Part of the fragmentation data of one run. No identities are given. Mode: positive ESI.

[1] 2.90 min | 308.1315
Abundant, above 30% of base peak:
139.0190 165.0367 306.2061 308.1319
Less abundant, 5-30%:
119.0489 137.0584 140.0224 146.0253 147.0440 150.0117 167.0302 206.0621 219.0637 252.0666

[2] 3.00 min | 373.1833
Abundant, above 30% of base peak:
137.0581 373.1815
Less abundant, 5-30%:
138.0625 151.0757 179.0700 211.1286 283.1526 371.1667
Low abundance, below 5%:
97.0298 127.0393 149.0950 167.0716 203.0543 355.1708

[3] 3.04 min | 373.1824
Abundant, above 30% of base peak:
137.0581 373.1839
Less abundant, 5-30%:
179.0696 371.1652
Low abundance, below 5%:
109.0258 113.0595 127.0380 145.0276 151.0726 163.0330 178.0850 211.1300 283.1514 355.1725

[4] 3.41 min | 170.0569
Abundant, above 30% of base peak:
112.0146 127.0380 155.0329
Less abundant, 5-30%:
170.0564
Low abundance, below 5%:
109.0272 128.0418

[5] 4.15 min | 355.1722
Abundant, above 30% of base peak:
355.1724
Less abundant, 5-30%:
123.0794 133.1010 135.1145 137.0603 151.0370 151.1098 191.1411 201.0401 203.0536 294.1293 353.1508 353.1931
Low abundance, below 5%:
121.0969

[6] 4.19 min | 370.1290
Abundant, above 30% of base peak:
325.0709
Less abundant, 5-30%:
310.0453 326.0730
Low abundance, below 5%:
133.1007 137.0959 161.0951 309.0394 370.1343

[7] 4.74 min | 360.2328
Abundant, above 30% of base peak:
222.1271 223.1330 360.2322
Less abundant, 5-30%:
224.1403 358.0352
Low abundance, below 5%:
95.0841 97.0292 107.0833 127.0371 137.0546 177.0520 289.0126 315.0516

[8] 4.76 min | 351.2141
Abundant, above 30% of base peak:
351.2153
Less abundant, 5-30%:
202.1109 292.1138 333.2041
Low abundance, below 5%:
123.1155 187.1340 247.1313 287.1622 349.1626

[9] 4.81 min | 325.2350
Abundant, above 30% of base peak:
325.2344
Less abundant, 5-30%:
145.0278 147.0421 177.0538
Low abundance, below 5%:
105.0697 117.0334 119.0860 127.0395 145.1022 147.0813 149.0610 234.1125 323.1827 323.2192

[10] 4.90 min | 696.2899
Abundant, above 30% of base peak:
696.2879
Low abundance, below 5%:
145.0252 177.0545 325.2369 355.1545 413.1569 415.1933 416.1975 518.2230 520.2442 680.2546 681.2606 682.2783 694.2764

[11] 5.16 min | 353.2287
Abundant, above 30% of base peak:
353.2291
Less abundant, 5-30%:
149.0947 149.1319 223.1350 351.2074
Low abundance, below 5%:
109.1007 119.0856 121.0983 133.0974 145.1017 147.1176 261.1836 271.1734 335.2254

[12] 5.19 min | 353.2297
Abundant, above 30% of base peak:
353.2295
Less abundant, 5-30%:
119.0830 147.1182 351.2148
Low abundance, below 5%:
133.1010 135.1182 145.0993 159.1177 173.1367 189.1270 333.1942 351.1703

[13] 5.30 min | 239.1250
Abundant, above 30% of base peak:
91.0544 103.0525 107.0816 123.0769 133.0994 137.0203 178.0659 190.0712 194.0959 206.1001 208.0769 220.1131 223.0988

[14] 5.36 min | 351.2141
Abundant, above 30% of base peak:
351.2147
Less abundant, 5-30%:
105.0694 123.1181 133.0990 147.0809 245.1925 263.2035 289.2151
Low abundance, below 5%:
107.0839 119.0851 161.0985 163.0746 165.0910 349.1933

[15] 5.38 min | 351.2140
Abundant, above 30% of base peak:
351.2128
Less abundant, 5-30%:
119.0813 123.0812 135.1147 143.0842 147.1159 183.0429 201.0521 289.2178
Low abundance, below 5%:
123.1118 133.0929 135.0421 291.1864 301.0589

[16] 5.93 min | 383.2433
Abundant, above 30% of base peak:
203.0522
Less abundant, 5-30%:
109.1017 119.0847 133.1022 159.1150 161.1299 189.0906 217.1212 381.2600
Low abundance, below 5%:
175.0753 175.1113 204.0562 273.2212 319.2315

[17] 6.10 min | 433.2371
Abundant, above 30% of base peak:
433.2357
Less abundant, 5-30%:
133.0636 134.0662 165.0892 189.0075 219.0155 240.0770 251.1292 319.2228
Low abundance, below 5%:
191.1822

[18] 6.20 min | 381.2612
Abundant, above 30% of base peak:
203.0520 381.2606
Less abundant, 5-30%:
204.0570 379.2458

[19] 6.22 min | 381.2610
Abundant, above 30% of base peak:
203.0518 381.2600
Low abundance, below 5%:
204.0532 379.2455

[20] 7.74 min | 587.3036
Abundant, above 30% of base peak:
203.0524 407.2403
Less abundant, 5-30%:
204.0534 408.2454
Low abundance, below 5%:
409.2492

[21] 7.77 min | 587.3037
Abundant, above 30% of base peak:
203.0509 407.2399
Less abundant, 5-30%:
204.0494 365.1047 405.1662 408.2497

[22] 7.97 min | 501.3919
Abundant, above 30% of base peak:
203.0523 501.3921
Less abundant, 5-30%:
204.0559 321.2450

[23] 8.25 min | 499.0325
Abundant, above 30% of base peak:
203.0525
Less abundant, 5-30%:
204.0531 441.2196 497.2838
Low abundance, below 5%:
317.1669

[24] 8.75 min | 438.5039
Abundant, above 30% of base peak:
438.5032
Less abundant, 5-30%:
80.9483 135.0032 203.0514 225.0300

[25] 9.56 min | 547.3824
Abundant, above 30% of base peak:
203.0525 367.3182
Less abundant, 5-30%:
204.0582 365.1049 366.1151 368.3259
Low abundance, below 5%:
203.0073

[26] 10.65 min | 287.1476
Abundant, above 30% of base peak:
135.0446 201.0544
Less abundant, 5-30%:
112.0766 115.0536 136.0466 138.0902 143.0488 159.0427 171.0420 202.0559 210.8846 228.8921 230.8654 246.9047

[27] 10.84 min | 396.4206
Abundant, above 30% of base peak:
396.4212
Less abundant, 5-30%:
144.1396
Low abundance, below 5%:
172.1677

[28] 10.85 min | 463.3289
Abundant, above 30% of base peak:
251.0819 351.2075 363.2084
Less abundant, 5-30%:
214.2521 239.0803 240.0846 242.2800 252.0832 350.1968 352.2116 364.2152 463.3313

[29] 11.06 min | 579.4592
Abundant, above 30% of base peak:
579.4601
Less abundant, 5-30%:
203.0522
Low abundance, below 5%:
138.9046 577.4880

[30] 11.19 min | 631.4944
Abundant, above 30% of base peak:
474.3135 475.3143 530.3741 531.3775 586.4388 629.5111
Less abundant, 5-30%:
203.0511 337.2704 365.1027 418.2465 532.3843 587.4416 628.4096 628.7471

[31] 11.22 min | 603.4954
Abundant, above 30% of base peak:
601.4817 603.4948
Less abundant, 5-30%:
203.0528 319.2212 365.1058
Low abundance, below 5%:
321.2426

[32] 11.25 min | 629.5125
Abundant, above 30% of base peak:
629.5121
Less abundant, 5-30%:
203.0539 365.1044 627.5022
Low abundance, below 5%:
474.3113 626.4886

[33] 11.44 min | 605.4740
Abundant, above 30% of base peak:
603.4953 605.4744
Less abundant, 5-30%:
203.0504 347.2557 365.1071 602.4802
Low abundance, below 5%:
348.2607 603.3863

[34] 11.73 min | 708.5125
Abundant, above 30% of base peak:
495.2669 551.3295 552.3324 607.3924 608.3958 663.4541 664.4576
Less abundant, 5-30%:
439.2034 496.2701 553.3370 609.3993 665.4609
Low abundance, below 5%:
497.2724

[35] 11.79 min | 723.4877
Abundant, above 30% of base peak:
551.3295 607.3916 685.4362 686.4401
Less abundant, 5-30%:
495.2668 496.2708 552.3318 608.3950 663.4539 664.4571
Low abundance, below 5%:
439.2031 687.4416

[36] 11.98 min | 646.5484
Abundant, above 30% of base peak:
646.5472
Low abundance, below 5%:
643.4643 643.5286

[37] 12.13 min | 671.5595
Abundant, above 30% of base peak:
671.5582
Low abundance, below 5%:
669.5427

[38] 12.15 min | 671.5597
Abundant, above 30% of base peak:
671.5573
Low abundance, below 5%:
668.5496 669.5399

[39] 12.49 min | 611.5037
Abundant, above 30% of base peak:
609.4825 611.4999
Low abundance, below 5%:
203.0522

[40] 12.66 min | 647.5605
Abundant, above 30% of base peak:
647.5601
Low abundance, below 5%:
644.5400 645.5460

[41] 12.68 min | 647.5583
Abundant, above 30% of base peak:
647.5590
Low abundance, below 5%:
365.3052 644.5317

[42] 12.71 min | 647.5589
Abundant, above 30% of base peak:
647.5601

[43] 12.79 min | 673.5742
Abundant, above 30% of base peak:
673.5731
Low abundance, below 5%:
671.5826

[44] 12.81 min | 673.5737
Abundant, above 30% of base peak:
673.5748

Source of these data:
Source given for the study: food metagenome
Mass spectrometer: maXis
Preparation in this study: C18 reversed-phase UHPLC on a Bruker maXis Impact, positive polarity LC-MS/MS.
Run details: setting: food; material: Raw Honey; method: maXis Impact C18 RP-UHPLC positive mode
Project: GFOP CMI workshop test data
Repository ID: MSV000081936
